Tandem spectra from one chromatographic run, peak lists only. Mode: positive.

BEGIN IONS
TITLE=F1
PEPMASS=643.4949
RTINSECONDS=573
198.207 43
223.073 41
226.958 65
232.906 58
233.081 41
327.394 48
332.912 40
337.938 41
429.165 47
448.310 46
516.933 40
556.856 45
570.311 40
605.905 55
607.410 41
641.411 73
641.583 64
641.946 100
END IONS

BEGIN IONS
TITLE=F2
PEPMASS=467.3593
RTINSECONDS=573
129.988 38
175.141 26
211.064 30
226.946 39
265.962 100
267.143 28
294.932 35
296.908 39
322.983 27
325.047 25
382.288 35
438.283 20
461.788 14
464.173 20
464.293 39
464.898 16
465.152 34
465.306 32
END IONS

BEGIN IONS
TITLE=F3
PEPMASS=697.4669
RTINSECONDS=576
249.025 66
355.948 67
369.230 67
422.852 87
438.879 84
446.908 62
447.127 62
474.937 100
491.905 62
491.945 66
493.947 67
575.847 70
625.923 67
662.346 80
665.489 61
694.403 97
694.479 80
694.529 85
END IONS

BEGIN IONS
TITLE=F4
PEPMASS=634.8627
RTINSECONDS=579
141.169 20
158.963 36
194.176 20
226.950 87
258.292 20
294.940 24
362.924 68
409.350 24
427.806 20
430.916 100
500.906 24
527.370 21
614.755 23
631.428 27
632.118 29
632.394 22
632.454 59
632.777 41
END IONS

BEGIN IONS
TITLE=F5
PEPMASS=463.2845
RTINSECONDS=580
158.967 42
171.062 35
190.094 42
193.016 33
217.080 68
226.949 83
245.115 48
311.928 43
357.147 40
393.201 100
415.181 35
430.292 52
445.248 64
460.340 40
460.797 63
461.079 55
461.160 44
463.285 94
END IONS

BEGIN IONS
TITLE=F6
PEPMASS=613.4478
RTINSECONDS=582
117.099 60
150.985 49
270.978 84
281.063 49
285.262 55
315.230 59
343.172 49
406.955 76
431.903 52
441.878 49
468.376 53
474.935 52
489.199 52
582.445 57
582.954 100
610.312 54
611.405 74
611.467 86
END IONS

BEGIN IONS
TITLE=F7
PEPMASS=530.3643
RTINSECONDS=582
184.894 62
226.954 48
265.964 48
289.090 46
323.048 42
329.244 71
362.931 52
363.160 46
396.924 43
438.913 68
464.882 56
521.355 51
525.945 67
527.247 46
527.287 51
527.430 68
528.291 67
528.429 100
END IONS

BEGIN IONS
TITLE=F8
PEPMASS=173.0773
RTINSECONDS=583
75.907 15
120.937 9
160.106 11
173.079 100
END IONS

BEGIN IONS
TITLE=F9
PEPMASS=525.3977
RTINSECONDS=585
173.082 53
184.883 48
205.758 53
226.949 63
255.234 49
255.288 49
265.954 59
299.351 51
343.916 45
387.002 52
388.853 100
490.295 49
501.186 53
522.350 49
523.232 53
523.292 45
523.341 45
523.597 52
END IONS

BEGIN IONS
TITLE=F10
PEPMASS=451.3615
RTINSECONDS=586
205.156 37
226.948 28
245.941 63
265.960 10
270.985 61
282.954 38
315.000 33
343.053 51
357.884 7
381.299 98
382.298 44
404.268 36
413.249 30
413.297 74
419.747 47
446.037 15
449.209 100
449.306 54
END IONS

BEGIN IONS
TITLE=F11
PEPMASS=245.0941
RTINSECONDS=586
91.935 51
107.969 96
158.967 62
184.900 50
224.803 67
243.031 45
243.088 100
END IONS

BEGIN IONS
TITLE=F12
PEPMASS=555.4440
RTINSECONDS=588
84.903 56
226.957 100
285.962 50
299.344 48
339.128 47
351.998 45
352.887 58
353.025 48
354.920 48
407.355 47
430.923 52
431.824 66
440.001 53
525.329 62
533.608 66
552.235 58
552.359 72
552.884 53
END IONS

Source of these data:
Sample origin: Homo sapiens
Mass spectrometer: maXis
Sample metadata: extract: ethanol-water (1:1); method: electrospray ionization (positive), C18 reverse phase, maXis Impact; clinical group: healthy; material: skin swab
Project: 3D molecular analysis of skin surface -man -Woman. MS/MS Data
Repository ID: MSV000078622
